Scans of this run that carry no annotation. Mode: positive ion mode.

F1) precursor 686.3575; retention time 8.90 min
  387.302/10
  431.023/11
  468.206/13
  477.104/9
  496.144/29
  509.088/10
  569.289/10
  571.281/10
  596.658/11
  605.180/12
  611.117/20
  625.812/8
  626.713/14
  627.394/44
  628.349/10
  630.364/29
  651.447/9
  656.932/9
  660.307/20
  667.092/10
  668.357/53
  669.490/100

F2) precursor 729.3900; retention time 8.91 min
  501.176/4
  613.267/7
  614.347/7
  631.249/3
  639.210/5
  644.523/10
  649.146/2
  652.575/3
  661.450/2
  668.846/8
  669.490/37
  670.398/74
  671.383/100
  673.373/5
  685.610/6
  686.581/2
  693.491/7
  697.632/3
  699.656/5
  711.169/11
  711.897/5
  712.577/3

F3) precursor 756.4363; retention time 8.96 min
  283.306/16
  538.302/19
  565.345/20
  627.266/15
  658.460/17
  669.427/84
  670.349/25
  671.178/32
  672.102/22
  696.452/40
  697.318/72
  698.313/100
  699.368/21
  712.545/18
  713.560/34
  720.450/18
  724.534/32
  737.738/20
  738.462/36
  739.436/61
  742.906/18
  748.054/37

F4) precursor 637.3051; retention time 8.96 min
  147.117/2
  165.031/5
  239.047/1
  241.063/2
  295.110/1
  297.126/4
  337.024/8
  353.188/29
  393.087/18
  469.117/5
  525.178/41
  581.239/100

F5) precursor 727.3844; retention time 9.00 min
  184.106/4
  357.109/6
  465.303/4
  500.172/6
  567.539/5
  611.332/6
  615.342/9
  642.680/16
  643.361/5
  644.970/4
  654.664/6
  664.396/5
  667.246/22
  669.307/100
  670.323/4
  682.857/6
  691.437/5
  693.060/6
  695.556/4
  698.417/6
  709.333/15
  710.619/8

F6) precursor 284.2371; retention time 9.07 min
  89.100/8
  95.099/5
  98.033/4
  125.095/6
  134.057/5
  158.151/4
  164.190/15
  199.917/36
  212.189/6
  220.113/7
  221.122/5
  224.100/21
  225.275/4
  228.116/10
  239.102/5
  241.121/9
  242.242/5
  243.169/14
  248.232/41
  264.250/4
  266.216/100
  267.170/57

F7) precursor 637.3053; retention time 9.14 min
  147.117/2
  165.031/5
  239.047/2
  241.063/3
  295.110/1
  297.125/5
  301.213/1
  337.024/9
  353.188/39
  393.087/19
  469.117/5
  525.177/42
  581.238/100
  581.433/1

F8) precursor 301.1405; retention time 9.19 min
  213.156/6
  227.221/9
  229.258/5
  240.252/61
  241.188/5
  243.229/9
  245.190/13
  255.318/5
  257.217/6
  259.268/14
  268.153/7
  269.323/20
  273.216/28
  283.164/100
  284.212/23

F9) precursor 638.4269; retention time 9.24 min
  165.031/13
  166.035/4
  229.099/1
  240.088/1
  241.062/4
  242.067/4
  243.068/1
  297.126/5
  298.128/6
  299.131/4
  301.211/5
  353.188/29
  354.191/53
  355.194/44
  363.173/4
  471.121/1
  525.220/1
  526.222/10
  527.230/17
  581.287/2
  582.284/23
  583.287/100

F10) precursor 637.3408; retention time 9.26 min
  165.031/14
  229.099/2
  239.083/2
  241.063/7
  297.126/12
  353.188/99
  393.087/2
  469.156/2
  525.151/3
  525.221/25
  581.283/100
  637.343/98

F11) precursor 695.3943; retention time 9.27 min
  167.924/1
  219.176/1
  297.126/1
  353.188/18
  417.181/1
  525.216/4
  567.562/1
  581.280/37
  637.342/100
  695.393/12

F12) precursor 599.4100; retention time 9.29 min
  106.947/2
  139.941/1
  163.113/3
  164.115/2
  167.069/1
  202.058/1
  219.174/88
  220.178/100
  221.181/40
  224.176/2
  252.733/1
  268.166/1
  406.967/2
  414.413/2
  472.277/2
  543.190/4

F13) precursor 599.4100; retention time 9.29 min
  203.174/2
  204.209/2
  219.153/92
  220.174/100
  221.156/36
  525.226/5
  526.315/8
  543.319/2
  579.776/1
  581.286/18
  582.306/35

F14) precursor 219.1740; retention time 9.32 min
  133.023/19
  145.187/20
  149.027/46
  158.166/64
  162.870/38
  172.135/74
  193.952/15
  201.246/100

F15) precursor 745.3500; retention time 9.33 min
  488.754/12
  490.038/12
  602.317/34
  617.282/6
  659.383/18
  660.274/59
  685.184/40
  686.379/16
  687.345/34
  688.253/9
  689.207/32
  701.468/58
  702.491/100
  706.420/8
  707.153/14
  709.120/11
  713.448/11
  719.395/10
  726.583/23
  727.615/97
  728.590/52
  735.821/8

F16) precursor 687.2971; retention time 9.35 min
  147.117/2
  189.164/1
  198.992/22
  239.047/2
  245.094/2
  275.024/2
  331.087/26
  387.149/71
  519.110/16
  575.173/82
  631.235/100
  687.298/22

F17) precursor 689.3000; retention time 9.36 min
  147.117/2
  198.992/7
  199.996/2
  200.989/16
  239.047/3
  245.094/2
  277.020/2
  331.086/5
  332.090/5
  333.083/20
  387.149/11
  388.153/15
  389.147/58
  520.114/3
  521.108/13
  575.174/5
  576.176/19
  577.172/74
  631.232/3
  632.239/25
  633.234/100
  689.297/22

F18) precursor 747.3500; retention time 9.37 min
  415.355/10
  426.421/10
  603.283/9
  618.478/14
  633.493/16
  638.548/18
  651.352/21
  657.546/9
  662.000/29
  663.275/23
  666.279/11
  674.470/26
  687.189/99
  688.283/40
  689.350/48
  703.662/22
  709.596/12
  711.668/22
  728.546/21
  729.443/55
  730.396/100
  739.283/13

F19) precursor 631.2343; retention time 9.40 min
  147.117/1
  189.031/2
  198.992/12
  239.047/5
  245.094/2
  275.024/4
  331.087/95
  387.149/26
  463.048/1
  519.111/25
  575.173/100
  631.236/27

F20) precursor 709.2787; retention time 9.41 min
  463.165/1
  651.322/22
  659.287/1
  709.280/100

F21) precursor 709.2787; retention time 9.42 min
  651.275/100
  652.261/8
  659.246/12
  678.283/7

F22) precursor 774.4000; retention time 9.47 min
  519.277/17
  631.333/24
  637.589/53
  687.415/27
  688.612/53
  689.479/99
  692.231/25
  697.533/100
  700.740/19
  714.344/78
  715.276/20
  716.394/61
  717.076/28
  730.882/46
  738.466/54
  743.293/21
  747.349/17
  748.298/19
  756.357/51
  757.507/94
  762.044/18
  765.656/25

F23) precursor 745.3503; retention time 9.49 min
  527.201/6
  528.135/6
  542.108/6
  629.463/10
  659.488/13
  660.341/40
  661.036/8
  663.209/10
  684.803/18
  685.568/27
  686.485/32
  687.365/16
  688.301/9
  689.116/6
  701.168/12
  705.071/6
  709.379/8
  719.755/10
  725.487/6
  727.535/100
  728.585/72
  734.178/17

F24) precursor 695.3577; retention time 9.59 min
  184.099/100
  391.363/11
  457.101/10
  468.444/11
  605.687/10
  610.390/21
  621.619/19
  627.950/30
  629.503/19
  635.412/15
  636.177/13
  637.325/62
  639.266/37
  649.525/28
  651.271/19
  652.574/13
  657.311/14
  659.234/31
  663.301/25
  677.587/73
  685.935/14
  691.503/12

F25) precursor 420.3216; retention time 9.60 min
  123.139/21
  146.110/19
  164.998/29
  219.172/38
  221.158/49
  275.107/22
  291.120/63
  293.288/61
  311.309/25
  336.366/57
  342.327/32
  360.940/22
  361.965/35
  376.431/37
  377.273/20
  379.339/34
  382.273/46
  384.052/47
  385.434/38
  392.466/25
  401.478/39
  403.302/100

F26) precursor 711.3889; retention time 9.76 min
  181.026/5
  267.151/2
  369.183/100
  370.186/15
  447.170/30
  448.174/5
  597.275/3
  621.310/5
  622.312/1
  653.336/5
  654.342/2

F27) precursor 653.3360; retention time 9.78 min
  147.117/3
  181.026/23
  189.164/1
  245.093/1
  267.151/4
  311.141/1
  329.097/2
  353.189/2
  367.205/1
  369.183/100
  391.107/2
  409.063/3
  447.170/30
  541.158/10
  597.218/17
  621.311/7

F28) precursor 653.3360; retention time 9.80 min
  369.143/100
  369.747/3
  447.129/27
  541.166/2
  597.182/37
  621.277/3

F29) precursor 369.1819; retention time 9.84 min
  147.174/5
  181.022/100
  189.217/2
  295.209/1
  309.166/28
  310.203/9
  311.297/1
  313.151/4
  323.323/1
  327.239/2
  328.086/1
  350.391/3
  351.234/5

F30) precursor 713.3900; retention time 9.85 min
  369.120/7
  370.151/10
  371.131/5
  447.172/1
  448.166/2
  598.227/2
  599.211/1
  653.628/12
  654.319/54
  655.268/100
  656.067/1

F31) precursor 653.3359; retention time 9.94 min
  147.117/2
  181.026/23
  267.150/3
  311.140/1
  353.188/3
  367.205/1
  369.183/100
  391.108/2
  447.170/32
  541.208/1
  597.274/7
  621.311/6
  653.337/13

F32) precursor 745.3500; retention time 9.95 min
  133.086/6
  198.993/5
  331.086/5
  387.149/27
  388.151/3
  389.144/3
  413.413/2
  424.105/2
  427.741/2
  434.902/2
  488.011/2
  519.113/3
  522.320/2
  575.172/31
  576.174/7
  577.166/4
  631.235/100
  632.239/27
  633.235/15
  687.298/62
  688.301/23
  689.298/8

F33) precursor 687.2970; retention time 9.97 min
  147.117/2
  189.164/1
  198.992/20
  239.047/2
  245.094/2
  275.024/2
  331.086/23
  387.149/66
  519.110/14
  575.173/77
  631.235/100
  687.298/24

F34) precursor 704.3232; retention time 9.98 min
  93.982/3
  133.086/6
  177.113/4
  184.074/5
  192.055/4
  198.992/12
  216.861/3
  297.171/3
  331.087/15
  387.149/42
  390.827/2
  405.759/3
  461.897/3
  519.112/5
  575.173/53
  592.242/6
  597.327/2
  615.702/2
  631.234/100
  648.241/4
  687.297/41

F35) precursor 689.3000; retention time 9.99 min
  147.117/2
  189.164/1
  198.992/5
  200.989/16
  239.047/2
  245.094/2
  277.020/1
  331.086/4
  332.090/4
  333.083/19
  387.149/9
  388.152/12
  389.146/59
  520.113/3
  521.108/14
  575.172/4
  576.176/15
  577.171/74
  631.232/2
  632.239/17
  633.234/100
  689.297/23

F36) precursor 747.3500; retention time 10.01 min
  562.203/1
  644.285/1
  687.279/17
  688.286/46
  689.276/100
  701.785/1
  747.357/2

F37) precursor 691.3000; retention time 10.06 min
  147.117/2
  200.989/29
  201.992/7
  202.994/2
  239.047/2
  333.083/21
  334.087/22
  335.089/6
  388.152/3
  389.147/45
  390.150/63
  391.152/26
  521.109/6
  522.111/15
  523.113/8
  577.171/21
  578.174/80
  579.176/63
  633.233/12
  634.237/98
  635.240/100
  691.303/26

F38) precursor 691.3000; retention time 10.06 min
  389.166/1
  390.117/2
  577.194/1
  578.201/5
  579.164/2
  633.605/25
  634.353/100
  635.175/38

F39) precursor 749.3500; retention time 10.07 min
  560.356/2
  663.539/1
  688.363/4
  689.254/54
  690.245/100
  691.227/27
  693.235/1

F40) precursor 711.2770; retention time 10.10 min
  710.356/100
  711.236/92

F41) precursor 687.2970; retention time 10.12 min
  147.117/2
  189.164/1
  198.992/19
  239.047/2
  245.093/2
  275.023/2
  331.086/22
  387.149/67
  519.110/15
  575.173/79
  631.235/100
  687.298/23

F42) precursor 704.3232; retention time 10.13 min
  96.866/6
  129.857/5
  143.093/6
  180.846/5
  198.991/11
  261.909/6
  283.165/5
  387.149/39
  398.004/5
  421.715/6
  575.170/54
  631.234/100
  687.296/43

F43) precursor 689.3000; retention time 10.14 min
  147.117/2
  198.992/6
  199.996/1
  200.989/16
  239.046/3
  245.094/2
  277.019/1
  331.087/5
  332.090/4
  333.083/20
  387.149/10
  388.152/14
  389.146/57
  520.114/3
  521.108/13
  575.176/4
  576.176/17
  577.171/77
  631.233/3
  632.239/21
  633.234/100
  689.297/23

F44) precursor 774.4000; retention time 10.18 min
  357.273/1
  521.202/2
  539.256/3
  555.596/2
  607.461/2
  658.363/2
  671.177/4
  687.345/100
  688.041/2
  689.272/20
  690.019/1
  697.586/3
  701.670/2
  714.542/4
  715.523/2
  716.557/8
  718.599/2
  730.283/2
  736.208/5
  737.988/2
  756.088/5
  757.576/4

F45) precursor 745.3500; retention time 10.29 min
  357.334/4
  427.287/5
  517.250/4
  592.420/3
  595.442/4
  654.573/4
  655.406/28
  660.172/27
  661.181/13
  684.751/6
  685.561/25
  687.275/100
  689.398/3
  701.028/5
  702.325/4
  707.090/4
  709.506/9
  712.657/3
  713.558/5
  726.624/9
  727.590/54
  728.622/27

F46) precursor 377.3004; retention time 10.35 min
  85.053/100
  86.072/20
  87.101/10
  88.096/3
  92.031/41
  102.100/18
  116.098/4
  131.957/64
  135.033/17
  165.076/3
  167.105/4
  195.165/6
  211.221/4
  245.272/3
  247.187/5
  261.088/10
  293.005/4
  319.151/5
  321.065/3
  341.390/4
  359.295/25
  360.195/25

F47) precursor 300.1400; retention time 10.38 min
  81.017/6
  91.096/4
  97.080/7
  106.147/7
  168.096/5
  172.174/6
  187.177/10
  192.002/7
  199.140/6
  201.180/6
  231.233/6
  239.171/9
  240.076/28
  240.905/18
  242.165/9
  244.115/5
  253.142/8
  258.260/13
  264.261/7
  267.330/5
  282.199/62
  283.189/100

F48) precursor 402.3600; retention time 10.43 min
  98.074/2
  103.074/2
  156.124/7
  174.151/91
  269.242/100
  283.228/3
  311.316/1
  344.101/1
  384.383/13
  385.258/2

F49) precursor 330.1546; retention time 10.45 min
  129.000/12
  145.089/21
  186.128/73
  207.260/41
  210.977/7
  214.205/8
  231.244/20
  238.277/11
  245.015/15
  258.177/9
  269.324/11
  270.233/100
  270.994/24
  272.186/21
  282.321/40
  284.123/12
  292.286/8
  294.186/32
  295.110/10
  297.011/7
  312.169/69
  313.216/41

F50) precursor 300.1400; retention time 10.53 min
  81.019/5
  120.984/4
  124.062/3
  151.129/4
  168.042/8
  202.241/3
  214.860/6
  225.267/4
  226.761/5
  232.242/3
  240.267/14
  241.162/24
  242.182/9
  245.109/8
  254.209/5
  257.205/9
  259.209/4
  263.896/9
  269.244/6
  282.207/47
  283.246/100
  287.962/4

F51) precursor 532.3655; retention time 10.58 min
  274.974/14
  343.322/15
  415.341/27
  431.184/27
  446.973/43
  447.739/31
  451.046/18
  472.095/53
  473.129/47
  474.194/49
  475.111/54
  476.338/40
  476.987/21
  485.469/37
  486.799/26
  490.999/16
  496.411/41
  497.336/21
  505.197/56
  513.535/35
  514.536/78
  515.331/100

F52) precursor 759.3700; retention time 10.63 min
  120.966/13
  170.057/10
  219.174/58
  220.177/14
  374.207/19
  375.211/9
  387.151/6
  407.254/14
  505.233/28
  506.235/16
  509.867/6
  527.493/6
  540.314/8
  541.296/9
  579.203/26
  585.033/5
  635.269/22
  645.250/46
  669.269/7
  691.336/8
  701.312/100
  728.135/5

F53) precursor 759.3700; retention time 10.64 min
  219.141/6
  220.244/2
  281.062/2
  374.210/7
  504.090/2
  505.182/14
  506.198/9
  540.322/3
  541.300/4
  635.352/2
  674.150/4
  674.931/2
  683.655/3
  691.290/5
  699.228/4
  701.317/100
  702.382/3
  703.413/4
  727.427/1
  740.507/2
  741.400/4
  742.476/2

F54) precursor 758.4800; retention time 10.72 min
  219.202/4
  281.001/7
  374.147/28
  429.054/7
  503.064/6
  505.247/100
  539.392/5
  568.075/4
  672.416/10
  673.478/7
  698.048/7
  698.880/4
  699.712/7
  700.402/5
  701.325/15
  702.266/15
  715.711/4
  719.568/5
  726.278/24
  740.460/20
  741.531/12
  758.472/43

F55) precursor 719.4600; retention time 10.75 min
  191.133/4
  192.138/3
  533.263/3
  534.206/3
  590.284/2
  607.256/3
  644.838/2
  645.529/5
  646.386/19
  663.298/24
  700.770/2
  702.343/100

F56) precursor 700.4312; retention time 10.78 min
  191.115/23
  311.339/7
  313.261/5
  387.158/5
  410.135/9
  466.355/3
  508.191/3
  532.264/12
  588.241/17
  589.222/7
  615.208/8
  623.482/4
  640.327/7
  642.128/8
  643.278/13
  644.426/53
  645.248/100
  663.464/3
  664.805/3
  673.349/4
  682.448/13
  683.516/42

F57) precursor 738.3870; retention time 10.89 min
  302.069/5
  520.238/16
  521.345/4
  532.366/2
  547.411/2
  548.258/100
  549.286/8
  653.097/4
  653.919/2
  656.125/3
  657.339/2
  677.830/2
  678.609/7
  679.662/3
  680.543/3
  681.306/2
  682.399/2
  700.592/2
  701.422/2
  702.468/4
  720.449/5
  721.424/4

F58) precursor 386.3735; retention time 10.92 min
  151.056/12
  250.306/23
  252.741/9
  256.025/8
  286.262/8
  298.167/7
  301.785/9
  316.338/7
  326.235/88
  327.251/41
  328.202/28
  329.082/10
  330.096/8
  331.164/100
  339.412/12
  341.278/18
  342.934/12
  350.340/38
  351.277/27
  356.756/14
  368.440/74
  369.384/56

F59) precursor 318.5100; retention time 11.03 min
  79.083/8
  95.090/81
  111.126/100
  112.115/11
  127.145/41
  133.099/3
  137.164/3
  143.142/21
  149.165/5
  154.199/3
  159.189/15
  175.214/16

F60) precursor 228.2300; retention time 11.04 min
  88.091/43
  102.087/44
  111.136/5
  113.048/7
  122.092/12
  130.139/10
  133.977/8
  135.085/5
  142.133/6
  165.175/9
  170.079/9
  172.134/12
  182.215/13
  185.059/5
  186.130/16
  187.020/17
  192.209/16
  193.102/100
  196.171/5
  205.087/6
  210.130/58
  211.183/92

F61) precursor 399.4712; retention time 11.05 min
  104.052/3
  115.078/5
  129.062/2
  146.049/17
  147.084/6
  199.022/15
  255.102/7
  271.129/2
  273.110/2
  296.297/4
  299.121/75
  300.111/2
  311.355/3
  339.110/4
  341.354/3
  343.131/3
  353.328/4
  357.321/3
  358.384/100
  376.282/9
  381.229/15
  382.312/4

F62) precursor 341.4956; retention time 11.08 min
  85.115/12
  95.091/16
  109.133/20
  123.096/18
  212.161/10
  213.166/9
  231.157/18
  253.238/26
  257.246/11
  267.132/32
  271.277/18
  273.218/11
  281.188/55
  283.257/9
  291.259/14
  297.307/17
  299.209/51
  305.167/11
  309.355/25
  313.167/13
  323.267/100
  324.230/26

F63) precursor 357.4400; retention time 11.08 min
  356.351/1
  356.432/12
  357.147/6
  357.288/1
  357.308/1
  357.329/1
  357.350/1
  357.368/1
  357.439/100

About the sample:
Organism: Homo sapiens
Instrument: LTQ Velos ETD
This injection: material: cerebrospinal fluid; method: LC-MS/MS lipidomics, positive mode; clinical group: reference population, no known metabolic disease
Data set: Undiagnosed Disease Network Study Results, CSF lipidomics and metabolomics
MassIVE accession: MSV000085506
